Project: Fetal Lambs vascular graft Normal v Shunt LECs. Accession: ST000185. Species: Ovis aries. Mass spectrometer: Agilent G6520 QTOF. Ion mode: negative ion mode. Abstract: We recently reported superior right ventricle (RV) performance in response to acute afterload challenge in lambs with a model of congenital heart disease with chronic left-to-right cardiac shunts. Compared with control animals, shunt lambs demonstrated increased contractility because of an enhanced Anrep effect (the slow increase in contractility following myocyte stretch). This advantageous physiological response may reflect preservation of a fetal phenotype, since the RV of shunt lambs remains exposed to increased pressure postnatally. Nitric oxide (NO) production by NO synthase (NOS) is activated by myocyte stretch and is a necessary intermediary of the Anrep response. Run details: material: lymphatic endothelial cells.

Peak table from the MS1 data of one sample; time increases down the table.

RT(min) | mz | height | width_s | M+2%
5.33 | 562.945 | 3.6e3 | 7 | -
5.33 | 668.983 | 3.4e3 | 13 | -
5.33 | 313.033 | 2.4e3 | 13 | -
5.33 | 704.903 | 2.0e3 | 5 | -
5.33 | 643.079 | 1.8e3 | 12 | -
5.33 | 466.924 | 1.6e3 | 10 | -
5.35 | 507.029 | 3.5e3 | 12 | -
5.35 | 243.010 | 3.1e3 | 13 | -
5.35 | 234.931 | 2.8e3 | 12 | -
5.35 | 616.982 | 2.4e3 | 9 | -
5.35 | 245.008 | 2.3e3 | 13 | -
5.35 | 479.076 | 2.2e3 | 12 | -
5.35 | 174.975 | 2.1e3 | 10 | -
5.35 | 546.927 | 2.0e3 | 12 | -
5.35 | 288.986 | 1.8e3 | 11 | -
5.35 | 446.098 | 1.7e3 | 13 | -
5.35 | 96.959 | 1.5e3 | 11 | -
5.35 | 972.884 | 1.4e3 | 6 | -
5.38 | 586.943 | 4.3e3 | 21 | -
5.38 | 209.004 | 3.8e3 | 13 | -
5.38 | 193.003 | 3.8e3 | 25 | -
5.38 | 213.051 | 3.4e3 | 15 | -
5.38 | 200.973 | 2.4e3 | 26 | -
5.38 | 175.041 | 2.3e3 | 20 | -
5.38 | 371.056 | 2.1e3 | 13 | -
5.38 | 157.123 | 1.9e3 | 69 | -
5.38 | 606.001 | 1.8e3 | 7 | -
5.38 | 204.023 | 1.7e3 | 38 | -
5.38 | 475.993 | 1.6e3 | 7 | -
5.40 | 226.113 | 3.1e3 | 10 | -
5.40 | 346.945 | 2.8e3 | 8 | -
5.40 | 386.983 | 2.1e3 | 13 | -
5.40 | 150.928 | 2.0e3 | 9 | -
5.40 | 302.916 | 1.5e3 | 9 | -
5.41 | 318.932 | 2.5e3 | 9 | -
5.41 | 682.928 | 1.4e3 | 11 | -
5.43 | 422.994 | 3.5e3 | 9 | -
5.43 | 286.944 | 3.5e3 | 25 | -
5.43 | 642.902 | 3.3e3 | 18 | -
5.43 | 503.080 | 2.8e3 | 11 | -
